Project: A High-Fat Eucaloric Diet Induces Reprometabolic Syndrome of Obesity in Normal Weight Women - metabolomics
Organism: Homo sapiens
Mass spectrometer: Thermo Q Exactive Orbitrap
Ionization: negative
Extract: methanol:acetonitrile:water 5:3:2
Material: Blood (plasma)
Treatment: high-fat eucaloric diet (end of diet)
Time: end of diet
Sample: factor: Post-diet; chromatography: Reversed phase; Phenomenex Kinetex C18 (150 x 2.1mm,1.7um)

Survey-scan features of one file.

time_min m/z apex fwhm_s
0.55 178.949 9.0e4 2
0.55 116.003 8.9e4 3
0.55 726.973 8.3e4 3
0.55 176.022 8.3e4 2
0.55 106.013 7.7e4 3
0.55 357.995 7.4e4 3
0.55 421.481 7.2e4 2
0.55 332.479 7.0e4 2
0.55 182.861 6.9e4 3
0.55 437.487 6.9e4 2
0.55 435.490 5.9e4 1
0.55 118.000 5.2e4 2
0.55 159.040 4.7e4 4
0.56 78.917 3.9e5 4
0.56 377.956 3.9e5 4
0.56 342.987 3.8e5 4
0.56 250.976 3.7e5 3
0.56 356.983 3.7e5 3
0.56 328.485 3.6e5 2
0.56 246.982 3.5e5 3
0.56 123.948 3.5e5 3
0.56 330.482 3.1e5 2
0.56 108.918 3.0e5 2
0.56 274.105 2.7e5 4
0.56 74.939 2.4e5 3
0.56 327.486 2.1e5 2
0.56 227.984 2.1e5 4
0.56 185.949 2.0e5 5
0.56 340.001 2.0e5 4
0.56 432.976 2.0e5 4
0.56 305.977 1.9e5 3
0.56 91.965 1.8e5 2
0.56 190.892 1.7e5 3
0.56 152.046 1.5e5 7
0.56 383.486 1.4e5 2
0.56 252.974 1.4e5 2
0.56 688.997 1.4e5 4
0.56 381.487 1.4e5 2
0.56 407.991 1.3e5 3
0.56 463.988 1.3e5 2
0.56 124.990 1.3e5 3
0.56 174.860 1.3e5 4
0.56 302.982 1.2e5 2
0.56 395.967 1.1e5 2
0.56 192.889 1.1e5 3
0.56 375.985 1.0e5 4
0.56 417.946 1.0e5 3
0.56 485.979 1.0e5 3
0.56 196.894 1.0e5 4
0.56 164.046 8.4e4 8
0.56 488.493 8.3e4 1
0.56 110.916 8.3e4 2
0.56 370.980 8.0e4 2
0.56 127.014 7.6e4 8
0.56 170.056 7.4e4 4
0.56 490.491 7.2e4 2
0.56 199.036 6.2e4 3
0.56 308.099 5.9e4 2
0.56 154.917 5.8e4 2
0.56 168.041 5.6e4 4
0.56 174.051 5.1e4 2
0.56 175.062 4.6e4 3
0.57 355.985 3.1e5 2
0.57 354.986 3.0e5 3
0.57 299.986 2.8e5 3
0.57 290.994 1.9e5 3
0.57 164.835 1.8e5 2
0.57 464.986 1.7e5 3
0.57 409.986 1.6e5 3
0.57 189.040 1.4e5 2
0.57 517.989 1.4e5 2
0.57 201.802 1.4e5 3
0.57 76.987 1.4e5 9
0.57 515.993 1.2e5 2
0.57 411.984 1.2e5 3
0.57 434.972 1.2e5 3
0.57 208.934 1.2e5 3
0.57 461.992 1.1e5 2
0.57 436.488 1.0e5 2
0.57 408.987 1.0e5 2
0.57 176.858 8.5e4 3
0.57 353.987 8.1e4 2
0.57 466.984 7.5e4 2
0.57 179.860 7.0e4 3
0.57 158.846 6.8e4 1
0.57 210.931 6.6e4 3
0.57 169.006 6.2e4 2
0.57 462.990 2.3e5 3
0.57 96.921 1.6e5 3
0.57 415.948 1.4e5 3
0.57 728.981 6.4e4 2
0.57 120.019 4.7e4 5
0.58 160.061 2.0e5 3
0.58 182.031 1.9e5 2
0.58 180.859 1.9e5 3
0.58 286.026 1.6e5 2
0.58 178.858 1.2e5 3
0.58 224.007 1.2e5 3
0.58 173.842 9.3e4 2
0.58 762.950 8.6e4 3
0.58 198.934 8.5e4 2
0.58 157.036 5.9e4 1
0.58 215.010 3.6e4 4
0.58 204.994 3.5e5 1
0.58 157.862 3.4e5 2
0.58 154.868 3.3e5 3
0.58 163.839 3.3e5 2
0.58 195.050 3.2e5 3
0.58 439.928 3.0e5 2
0.58 191.055 2.9e5 3
0.58 724.975 2.4e5 3
0.58 156.865 2.4e5 3
0.58 176.836 2.1e5 2
0.58 130.050 2.1e5 2
0.58 181.000 1.9e5 1
0.58 151.873 1.8e5 3
0.58 156.924 1.6e5 4
0.58 200.931 1.5e5 2
0.58 369.983 1.3e5 4
0.58 463.954 1.3e5 3
0.58 760.951 1.2e5 3
0.58 168.831 1.0e5 2
0.58 139.025 9.4e4 2
0.58 690.003 7.5e4 2
0.58 366.986 7.5e4 2
0.58 152.001 7.0e4 4
0.58 293.992 5.8e4 3
0.58 201.051 5.3e4 2
0.58 118.013 3.4e4 4
0.59 548.000 4.1e5 1
0.59 206.031 3.5e5 1
0.59 266.947 3.5e5 1
0.59 165.837 3.3e5 2
0.59 137.873 3.1e5 1
0.59 84.008 3.1e5 8
0.59 139.870 2.7e5 1
0.59 87.019 2.5e5 2
0.59 112.998 2.4e5 2
0.59 199.010 2.3e5 2
0.59 124.014 2.2e5 2
0.59 134.035 1.5e5 8
0.59 148.051 1.3e5 4
0.59 437.918 1.1e5 2
0.59 152.936 1.1e5 1
0.59 96.019 1.1e5 3
0.59 264.989 1.0e5 1
0.59 97.003 9.3e4 3
0.59 215.936 8.9e4 2
0.59 443.921 7.7e4 2
0.59 150.887 7.5e4 4
0.59 710.981 7.3e4 2
0.59 90.008 7.1e4 3
0.59 189.988 6.7e4 2
0.59 176.981 6.3e4 2
0.59 158.938 6.2e4 2
0.59 84.019 5.3e4 2
0.59 159.077 4.5e4 3
0.59 189.087 4.1e4 2
0.59 66.008 3.7e4 2
0.59 104.024 3.4e4 3
0.59 91.002 4.0e5 4
0.59 136.050 3.7e5 8
0.59 137.891 3.5e5 2
0.59 125.034 2.9e5 7
0.59 98.965 2.7e5 2
0.59 107.024 2.7e5 5
0.59 99.924 2.4e5 2
0.59 187.009 2.1e5 2
0.59 201.025 2.1e5 1
0.59 226.976 2.1e5 5
0.59 165.040 2.0e5 6
0.59 108.019 1.8e5 8
0.59 172.993 1.5e5 1
0.59 100.003 1.4e5 5
0.59 172.946 1.4e5 1
0.59 118.898 1.3e5 2
0.59 234.976 1.1e5 2
0.59 110.023 1.0e5 5
0.59 169.863 1.0e5 1
0.59 213.880 9.6e4 2
0.59 128.045 9.4e4 2
0.59 119.024 8.4e4 5
0.59 112.039 8.0e4 6
0.59 138.889 7.9e4 2
0.59 118.040 7.3e4 4
0.59 185.962 6.9e4 2
0.59 126.018 6.8e4 4
0.59 150.030 6.3e4 4
0.59 138.066 6.3e4 2
0.59 140.009 6.3e4 2
0.59 154.933 6.2e4 2
0.59 217.003 5.2e4 1
0.59 158.978 4.3e4 1
0.59 122.023 4.3e4 3
0.60 112.984 3.6e5 1
0.60 150.889 3.4e5 1
0.60 177.033 2.7e5 1
0.60 73.028 2.5e5 8
0.60 171.077 2.4e5 1
0.60 146.982 2.4e5 1
0.60 187.097 2.2e5 1
0.60 260.024 2.0e5 1
0.60 124.039 1.9e5 1
0.60 181.050 1.9e5 1
0.60 143.045 1.7e5 4
0.60 73.969 1.6e5 1
0.60 112.987 1.3e5 1
0.60 74.960 1.3e5 2
0.60 90.018 1.3e5 5
0.60 194.045 1.2e5 2
0.60 151.006 1.2e5 2
0.60 142.050 1.1e5 3
0.60 198.028 8.7e4 1
0.60 150.066 8.6e4 3
0.60 127.039 7.3e4 4
0.60 65.997 7.1e4 3
0.60 133.049 5.9e4 1
0.60 113.071 5.0e4 2
0.60 171.138 4.8e4 2
0.60 126.055 4.4e4 1
0.60 110.043 3.7e4 4
0.61 321.966 3.5e5 2
0.61 160.892 1.6e5 52
0.61 159.893 1.5e5 54
0.61 84.989 1.1e5 2
0.61 161.893 1.1e5 31
0.61 172.957 3.9e5 2
0.61 194.905 2.0e5 2
0.61 260.999 1.4e5 2
0.61 158.892 9.8e4 22
0.61 240.871 5.1e4 2
0.61 154.946 4.4e4 1
0.62 150.022 2.3e5 2
0.62 162.893 2.2e5 53
0.62 346.011 1.7e5 2
0.62 76.969 1.4e5 2
0.62 95.979 1.3e5 2
0.62 96.976 9.8e4 2
0.62 164.895 9.4e4 26
0.62 244.998 7.3e4 2
0.62 84.950 6.1e4 2
0.62 234.872 3.1e4 2
0.62 94.028 2.3e4 2
0.62 239.871 2.1e4 1
0.62 121.028 4.1e5 2
0.62 114.018 2.1e5 10
0.62 181.965 1.4e5 1
0.62 331.995 1.4e5 2
0.62 205.017 1.3e5 2
0.62 383.967 1.1e5 4
0.62 274.141 9.6e4 2
0.62 230.992 4.5e4 2
0.62 418.043 3.6e4 2
0.62 182.056 2.6e4 3
0.62 139.014 2.6e4 3
0.63 203.020 3.9e5 1
0.63 167.043 2.8e5 3
0.63 243.039 1.7e5 1
0.63 292.059 1.7e5 1
0.63 411.004 1.1e5 1
0.63 249.021 9.1e4 2
0.63 241.999 9.1e4 7
0.63 79.956 8.5e4 2
0.63 265.021 7.6e4 3
0.63 125.006 6.4e4 1
0.63 272.087 4.2e4 2
0.63 304.071 3.9e5 2
0.63 313.113 3.0e5 2
0.63 146.058 1.8e5 2
0.63 395.096 6.8e4 2
0.64 311.110 4.1e5 2
0.64 120.011 1.9e5 2
0.64 347.108 8.2e4 2
0.64 355.136 5.4e4 3
0.64 342.140 5.2e4 2
0.64 107.034 3.8e4 3
0.64 288.076 3.5e4 1
0.64 272.066 3.5e4 2
0.64 302.147 3.2e4 2
0.64 287.086 3.0e4 2
0.65 117.018 4.2e5 2
0.65 125.023 3.9e5 1
0.65 269.088 3.7e5 2
0.65 213.017 3.6e5 2
0.65 130.050 3.0e5 2
0.65 323.110 2.9e5 2
0.65 95.012 2.7e5 2
0.65 193.035 2.6e5 2
0.65 217.048 2.6e5 2
0.65 358.115 2.6e5 1
0.65 141.018 2.3e5 1
0.65 247.023 2.2e5 2
0.65 357.104 2.0e5 1
0.65 213.049 1.7e5 3
0.65 237.061 1.7e5 1
0.65 99.007 1.5e5 2
0.65 299.098 1.4e5 2
0.65 307.115 1.4e5 2
0.65 300.076 1.3e5 2
0.65 353.062 1.1e5 1
0.65 434.107 1.1e5 2
0.65 218.067 1.1e5 1
0.65 254.044 1.1e5 2
0.65 381.102 1.0e5 2
0.65 271.068 1.0e5 2
0.65 144.065 1.0e5 1
0.65 222.062 1.0e5 2
0.65 97.028 9.5e4 2
0.65 132.065 9.4e4 2
0.65 327.141 8.7e4 2
0.65 99.044 8.5e4 2
0.65 128.053 8.3e4 2
0.65 344.075 8.3e4 2
0.65 226.057 7.9e4 2
0.65 296.099 7.8e4 1
0.65 321.081 7.0e4 2
0.65 424.032 6.7e4 1
0.65 116.045 6.1e4 1
0.65 186.038 5.7e4 2
0.65 255.072 5.6e4 1
0.65 488.035 5.5e4 4
0.65 227.077 5.4e4 2
0.65 253.057 4.3e4 2
0.65 377.086 4.1e4 2
0.65 487.178 3.8e4 1
0.65 461.085 3.7e4 2
0.65 193.023 3.6e4 3
0.65 275.018 3.4e4 2
0.65 168.066 3.3e4 1
0.65 247.044 3.1e4 4
0.65 261.979 2.7e4 5
0.65 284.980 2.3e4 3
0.65 102.055 3.7e5 2
0.65 282.120 2.1e5 1
0.65 151.060 1.3e5 2
0.65 139.983 1.1e5 1
0.65 261.059 8.0e4 4
0.65 219.045 7.9e4 1
0.65 157.036 6.0e4 2
0.65 341.109 5.4e4 2
0.65 312.131 4.8e4 2
0.65 200.054 4.4e4 3
0.65 242.052 3.9e4 2
0.65 487.000 3.4e4 1
0.65 245.028 3.3e4 3
0.65 296.992 2.9e4 2
0.66 367.105 4.1e5 2
0.66 366.109 9.9e4 2
0.66 306.167 8.8e4 1
0.66 340.161 8.3e4 1
0.66 547.169 4.3e4 2
0.66 206.103 3.1e5 2
0.66 220.119 2.5e5 2
0.66 151.039 1.1e5 2
0.66 196.074 9.1e4 2
0.66 162.076 5.5e4 2
0.67 151.025 2.2e5 2
0.67 199.037 1.2e5 2
0.67 222.098 4.8e4 2
0.67 279.039 2.6e5 2
0.67 134.027 1.9e5 1
0.67 328.108 1.8e5 1
0.67 157.086 1.7e5 2
0.67 289.068 1.2e5 1
0.67 137.023 1.1e5 1
0.67 140.009 1.1e5 1
0.67 184.058 9.8e4 1
0.67 281.036 9.3e4 1
0.67 403.069 7.9e4 1
0.67 248.054 6.7e4 1
0.67 165.076 5.9e4 1
0.67 197.067 5.5e4 2
0.67 117.067 5.2e4 1
0.67 160.061 5.0e4 9
0.67 509.094 3.0e4 5
0.68 310.151 1.9e5 2
0.68 283.994 1.6e5 9
0.68 171.102 1.5e5 2
0.68 159.102 1.3e5 1
0.68 304.000 1.3e5 7
0.68 285.002 9.7e4 8
0.68 202.048 9.7e4 1
0.68 143.070 9.5e4 5
0.68 238.025 7.3e4 1
0.68 198.075 5.8e4 2
0.68 156.022 5.5e4 4
0.68 334.126 5.2e4 2
0.68 205.052 4.6e4 3
0.68 234.976 3.7e4 5
0.68 463.094 3.6e4 2
0.68 171.498 3.4e4 6
0.68 221.121 3.4e4 8
0.68 161.099 3.4e4 5
0.68 221.082 3.4e4 1
0.68 113.059 3.2e4 8
0.68 171.946 3.1e4 4
0.68 353.996 2.7e4 5
0.68 314.055 2.2e4 3
0.68 350.996 1.9e4 5
0.69 115.075 3.1e5 5
